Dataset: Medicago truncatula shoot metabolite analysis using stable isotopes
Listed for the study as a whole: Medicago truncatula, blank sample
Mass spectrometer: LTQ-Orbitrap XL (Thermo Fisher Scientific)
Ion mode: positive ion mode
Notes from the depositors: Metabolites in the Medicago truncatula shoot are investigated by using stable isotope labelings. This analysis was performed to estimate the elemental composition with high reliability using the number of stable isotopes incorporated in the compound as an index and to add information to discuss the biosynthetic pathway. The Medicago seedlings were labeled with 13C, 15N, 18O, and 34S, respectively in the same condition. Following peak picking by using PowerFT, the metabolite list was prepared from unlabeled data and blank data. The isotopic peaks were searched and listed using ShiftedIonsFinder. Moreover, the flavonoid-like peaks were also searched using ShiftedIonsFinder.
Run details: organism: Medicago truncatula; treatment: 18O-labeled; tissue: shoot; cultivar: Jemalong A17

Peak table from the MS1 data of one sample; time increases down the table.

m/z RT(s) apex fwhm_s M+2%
846.630 333 9.0e5 9 57
778.643 333 8.0e5 7 75
290.847 334 1.1e7 10 27
206.886 334 8.4e6 9 23
458.771 334 2.6e6 9 -
164.074 334 2.6e6 16 5
542.732 334 2.6e6 9 51
374.809 334 2.2e6 9 36
460.769 334 1.1e6 9 -
626.694 334 9.9e5 6 -
315.950 334 7.7e5 6 -
122.925 336 1.9e7 6 15
175.118 336 4.0e6 7 8
212.852 336 2.2e6 6 -
296.813 336 1.7e6 6 -
174.896 336 1.5e6 7 -
194.033 336 1.3e6 7 -
231.989 336 1.2e6 7 -
251.031 337 5.9e6 6 -
334.992 337 2.8e6 6 -
297.036 337 1.8e6 4 -
418.954 337 1.4e6 6 -
235.057 337 1.2e6 6 -
319.018 337 7.2e5 6 -
215.054 337 6.7e5 6 -
175.119 339 1.5e8 7 1
213.075 339 1.6e7 6 8
189.160 339 4.8e6 6 -
523.343 339 4.7e6 4 -
176.116 339 2.1e6 7 -
338.186 339 1.9e6 6 -
349.008 339 1.6e6 6 -
177.098 339 1.5e6 12 -
197.101 339 1.1e6 6 -
175.119 340 1.3e8 6 1
311.052 340 2.0e6 7 -
307.172 342 1.5e6 5 -
175.115 342 1.1e6 7 -
156.077 343 2.4e6 15 -
303.070 343 1.3e6 6 -
155.043 343 1.3e6 9 -
134.064 345 1.1e7 6 -
134.058 345 1.9e6 6 -
108.054 345 1.7e6 9 -
171.017 346 6.6e6 16 10
397.168 346 5.8e6 9 7
133.058 346 3.7e6 9 7
793.328 346 2.9e6 8 -
925.382 346 2.1e6 8 13
133.055 346 1.8e6 6 -
133.066 346 1.7e6 8 -
133.065 346 1.6e6 9 -
727.302 346 1.3e6 8 -
881.365 346 1.2e6 6 -
925.717 346 1.1e6 8 -
837.346 346 1.1e6 6 -
661.776 346 8.2e5 8 -
925.884 346 8.0e5 8 -
133.049 346 7.8e5 8 -
793.830 346 7.5e5 8 -
969.400 346 7.0e5 6 -
133.072 346 6.7e5 8 -
1057.436 346 6.6e5 8 -
133.061 348 3.1e8 9 2
265.113 348 3.8e7 20 -
529.221 348 7.4e6 8 5
661.275 348 3.0e6 8 6
595.248 348 2.4e6 8 -
116.034 348 2.0e6 8 -
529.723 348 1.7e6 8 -
267.118 348 1.7e6 11 -
859.355 348 1.5e6 8 -
793.663 348 1.3e6 8 -
991.408 348 7.9e5 8 -
578.210 349 1.9e6 6 -
133.057 349 1.7e6 10 6
644.237 349 1.2e6 10 -
710.264 349 8.5e5 9 -
133.051 349 8.3e5 9 -
133.070 349 7.9e5 8 -
133.053 349 7.4e5 10 -
134.045 351 3.4e6 9 5
627.198 351 1.6e6 6 11
759.252 351 1.1e6 6 10
495.145 351 9.7e5 9 -
102.055 352 1.7e6 10 -
279.130 354 2.1e6 7 -
148.080 354 1.6e6 8 -
184.073 354 1.6e6 4 -
265.108 354 1.0e6 5 -
149.081 354 8.8e5 7 -
189.135 355 2.5e6 5 -
120.066 355 1.7e6 5 -
184.073 356 4.5e6 4 3
147.076 358 1.1e7 8 -
266.115 358 3.7e6 10 -
267.108 358 1.3e6 10 -
122.071 358 1.1e6 10 -
133.061 360 3.9e7 7 -
184.073 360 3.3e6 6 -
171.017 360 3.0e6 10 -
175.119 362 4.0e6 6 -
120.066 362 2.6e6 7 -
134.081 362 2.1e6 4 5
148.060 363 1.9e7 7 4
104.107 363 1.4e6 4 -
280.114 363 9.6e5 6 6
258.110 363 8.1e5 7 -
475.177 363 6.9e5 6 16
134.081 365 5.0e6 6 2
102.055 365 1.5e6 11 -
104.107 368 1.2e7 8 -
133.061 368 7.4e6 17 -
262.103 368 1.3e6 9 5
176.103 369 1.9e6 8 3
104.071 371 1.3e6 8 -
102.055 371 1.0e6 57 -
195.086 371 7.0e5 8 5
134.056 377 4.8e6 6 2
134.056 379 6.8e6 8 1
178.065 379 1.9e6 6 -
177.062 380 4.5e7 9 2
353.116 380 1.2e7 9 3
309.115 380 2.2e6 14 4
529.171 380 1.8e6 8 4
705.226 380 1.3e6 6 6
133.061 382 4.8e6 6 -
215.018 382 2.9e6 11 7
199.044 382 1.5e6 14 2
375.098 382 1.2e6 11 3
121.072 382 7.1e5 6 -
134.056 383 6.0e6 8 1
203.150 385 6.7e5 12 -
118.086 387 9.1e5 12 -
519.178 390 5.7e6 10 12
861.294 390 1.6e6 9 25
475.177 392 4.1e6 14 13
325.113 392 2.7e6 10 10
707.222 392 1.2e6 10 23
1044.383 392 8.1e5 9 36
817.294 392 6.6e5 9 23
360.150 394 7.7e6 10 9
159.051 394 5.3e6 8 1
381.079 394 3.2e6 14 11
343.124 394 2.2e6 10 9
702.267 394 1.4e6 9 20
339.115 394 1.3e6 7 6
685.240 394 7.6e5 9 24
723.196 394 7.4e5 10 18
321.104 394 6.8e5 8 6
116.071 395 6.7e6 8 2
365.105 395 2.5e6 16 9
458.187 395 9.4e5 8 11
160.097 395 6.7e5 8 15
134.081 397 1.6e6 7 5
161.092 397 1.3e6 9 -
116.045 397 1.1e6 12 -
133.061 399 4.5e6 16 -
302.145 399 2.1e6 7 9
285.118 399 1.5e6 9 9
323.074 399 1.1e6 7 9
123.065 399 9.5e5 9 -
417.172 399 9.1e5 7 12
307.100 399 8.4e5 9 9
175.119 399 7.1e5 42 -
315.129 402 1.2e6 9 8
153.076 402 1.0e6 7 3
222.097 402 8.3e5 9 -
337.110 402 6.8e5 9 -
176.092 406 2.0e6 5 -
138.055 407 9.2e7 11 1
138.055 409 1.0e8 9 1
275.103 409 6.8e6 6 -
162.112 409 1.1e6 4 -
412.151 409 1.1e6 6 -
299.160 411 7.1e5 7 -
162.113 413 5.2e6 6 2
330.140 413 1.0e6 9 10
133.061 414 3.5e6 21 -
175.108 414 2.8e6 5 -
247.042 414 1.3e6 20 11
130.086 414 8.9e5 9 -
263.016 416 1.0e6 20 -
191.066 416 9.3e5 8 -
224.059 416 7.9e5 8 -
175.108 417 8.9e6 6 2
242.087 417 1.4e6 18 -
144.102 417 1.1e6 6 -
207.050 417 6.9e5 8 -
238.038 417 6.5e5 9 19
193.071 421 4.2e6 6 10
233.063 421 3.1e6 6 17
228.108 421 2.0e6 6 14
249.037 421 1.7e6 6 -
147.065 421 1.2e6 6 -
443.137 421 7.7e5 5 -
459.102 421 7.7e5 5 -
144.102 422 5.4e7 9 1
344.155 422 1.2e6 6 -
337.090 422 1.1e6 9 18
144.102 424 5.9e7 6 1
287.197 424 1.0e7 6 -
136.062 424 2.9e6 7 -
302.135 424 2.7e6 6 -
225.097 424 2.3e6 6 7
242.123 424 2.2e6 6 5
316.160 424 2.2e6 6 11
299.134 424 2.1e6 6 10
256.082 424 1.8e6 6 5
137.081 424 1.8e6 6 5
321.116 424 1.3e6 9 10
219.061 424 1.3e6 4 -
170.056 424 1.2e6 6 -
202.082 424 1.2e6 6 -
163.060 424 1.1e6 7 -
244.093 424 8.2e5 4 -
247.079 424 7.3e5 6 -
232.118 424 6.6e5 6 -
205.082 425 6.9e6 6 4
130.098 425 2.1e6 6 -
340.124 425 1.9e6 6 9
289.187 425 1.8e6 6 -
273.192 425 1.8e6 7 -
150.077 425 1.3e6 6 -
189.123 425 1.3e6 6 -
348.070 425 1.2e6 6 12
160.072 425 1.1e6 6 -
217.130 425 1.1e6 4 -
118.086 425 1.1e6 6 -
147.096 425 8.9e5 4 -
151.060 425 8.5e5 7 -
174.076 425 7.2e5 6 -
194.055 425 7.1e5 6 -
282.101 425 6.6e5 6 -
332.134 426 2.8e6 9 7
130.086 426 2.6e6 4 -
118.086 429 2.5e7 6 2
144.102 429 7.9e6 6 -
133.061 429 3.0e6 14 -
354.176 429 7.2e5 7 13
118.086 431 2.1e7 7 2
308.091 432 1.3e6 14 4
310.095 432 1.2e6 14 16
158.118 440 4.5e6 17 -
138.055 440 1.1e6 27 -
133.061 444 2.1e6 35 -
144.102 447 2.6e6 27 -
158.118 450 2.1e6 11 -
144.102 452 2.6e6 7 -
144.102 468 2.3e6 16 -
133.061 475 1.5e6 16 -
118.086 475 1.3e6 7 -
118.086 479 1.3e6 25 -
150.058 484 9.2e5 25 5
144.102 486 1.1e6 14 -
133.061 495 1.3e6 13 -
133.061 498 1.2e6 9 -
133.061 511 1.1e6 11 -
133.061 515 1.1e6 44 -
205.082 519 5.4e6 23 5
133.061 558 1.0e6 19 -
133.061 563 9.0e5 8 -
133.061 575 8.9e5 18 -
209.102 579 7.3e5 14 -
146.092 583 4.1e6 8 2
302.135 583 6.7e5 10 3
146.092 585 6.4e6 8 2
158.118 588 5.0e6 11 -
348.070 588 6.8e5 5 -
150.058 590 6.6e6 7 15
308.091 590 2.3e6 7 -
310.095 590 2.0e6 7 16
254.124 590 1.1e6 7 12
259.079 590 8.1e5 9 14
316.160 590 6.9e5 7 -
163.060 592 7.6e5 31 -
226.129 594 1.5e6 49 7
209.102 594 1.2e6 36 -
228.076 595 7.5e5 21 -
133.061 597 8.3e5 45 -
215.016 599 1.1e6 12 6
210.061 599 1.1e6 12 5
163.060 605 7.2e5 20 -
261.095 611 7.5e5 16 10
162.076 615 7.0e5 13 2
205.082 624 1.1e7 12 5
133.061 635 7.6e5 7 -
332.134 637 1.4e6 13 9
133.061 645 7.2e5 32 -
163.060 653 2.2e6 8 -
145.050 654 1.2e6 15 -
231.084 656 7.8e6 17 7
226.129 656 4.6e6 15 7
436.171 656 4.4e6 11 -
209.102 656 3.7e6 15 8
332.123 656 2.9e6 15 -
439.179 656 2.5e6 15 14
437.173 656 1.5e6 11 -
540.218 656 1.1e6 11 -
333.125 656 6.6e5 15 -
163.060 658 2.4e6 11 6
228.076 658 1.7e6 21 -
145.050 658 1.3e6 26 4
133.061 664 7.2e5 12 -
133.061 674 6.7e5 14 -
133.061 684 7.3e5 15 -
133.061 691 7.6e5 50 -
322.107 695 1.7e6 13 11
132.102 697 3.0e6 8 -
132.102 703 3.4e6 13 -
223.096 710 1.0e6 12 2
312.129 710 7.6e5 12 11
284.124 710 7.3e5 8 -
132.102 718 2.1e7 10 2
133.105 718 1.3e6 10 2
132.102 724 6.1e6 10 -
315.093 733 1.5e6 7 -
314.091 733 1.4e6 9 -
388.135 735 9.6e5 7 7
182.081 736 2.6e6 7 4
241.155 736 6.5e5 34 2
132.102 742 1.5e7 6 2
132.102 744 2.2e7 12 1
442.192 748 7.5e5 13 11
328.124 752 4.9e6 9 9
333.079 752 2.3e6 9 11
311.097 752 1.4e6 9 11
293.087 752 1.3e6 9 6
275.076 752 9.3e5 9 6
138.091 752 7.0e5 9 -
268.104 754 2.6e6 10 5
253.128 762 7.6e5 16 16
270.155 762 7.6e5 14 15
275.110 762 7.3e5 14 15
321.099 766 2.2e6 8 -
284.099 774 7.2e5 9 5
223.096 793 2.3e6 10 2
203.082 793 9.6e5 6 2
221.092 793 7.8e5 10 -
306.101 801 4.3e6 10 5
267.144 813 6.8e5 10 14
289.126 815 8.0e5 10 13
151.549 815 7.5e5 14 -
160.555 815 6.7e5 10 -
245.100 817 2.7e6 10 7
242.091 817 1.9e6 10 -
353.146 817 1.8e6 8 -
464.202 817 1.7e6 8 -
223.118 817 1.3e6 10 7
240.144 817 8.8e5 10 6
163.060 817 7.4e5 8 6
467.210 817 7.4e5 8 12
342.141 825 2.6e6 12 4
308.134 866 8.9e5 10 5
313.090 866 6.7e5 10 6
166.086 879 2.3e6 6 -
120.081 881 1.1e6 6 -
166.086 886 1.1e8 9 1
167.090 886 1.1e7 9 1
564.266 886 9.5e5 7 14
120.081 888 1.1e7 9 -
121.084 888 9.1e5 7 -
167.090 890 8.6e6 12 1
460.182 890 2.9e6 9 12
166.090 890 9.3e5 10 109
166.086 893 1.3e7 7 -
312.129 893 2.9e6 10 12
317.084 893 1.3e6 10 12
361.163 893 8.8e5 10 -
206.105 900 1.0e6 7 -
204.100 900 9.4e5 7 -
361.163 912 1.7e6 9 2
359.159 912 1.0e6 9 -
220.118 919 5.7e6 9 2
242.100 919 1.0e6 9 3
223.096 924 9.2e5 20 3
281.150 926 3.2e6 9 30
449.129 928 6.9e5 9 12
259.115 938 1.5e6 8 7
256.107 938 1.3e6 8 -
374.170 938 8.0e5 8 -
408.129 940 1.5e6 8 10
158.081 944 6.9e5 6 -
342.212 949 4.0e6 9 6
135.102 949 1.3e6 7 -
392.101 951 9.0e6 7 8
319.136 951 5.2e6 9 6
314.181 951 3.9e6 9 6
158.081 955 2.0e6 17 2
326.145 976 1.2e6 8 13
342.176 995 2.5e6 8 6
347.131 995 1.6e6 8 6
298.097 1005 1.1e6 10 4
326.145 1019 8.2e6 11 13
331.100 1019 3.4e6 11 12
634.256 1019 1.3e6 7 26
194.550 1019 1.2e6 11 -
639.212 1019 1.0e6 7 28
291.108 1019 9.9e5 9 9
231.050 1019 8.6e5 11 9
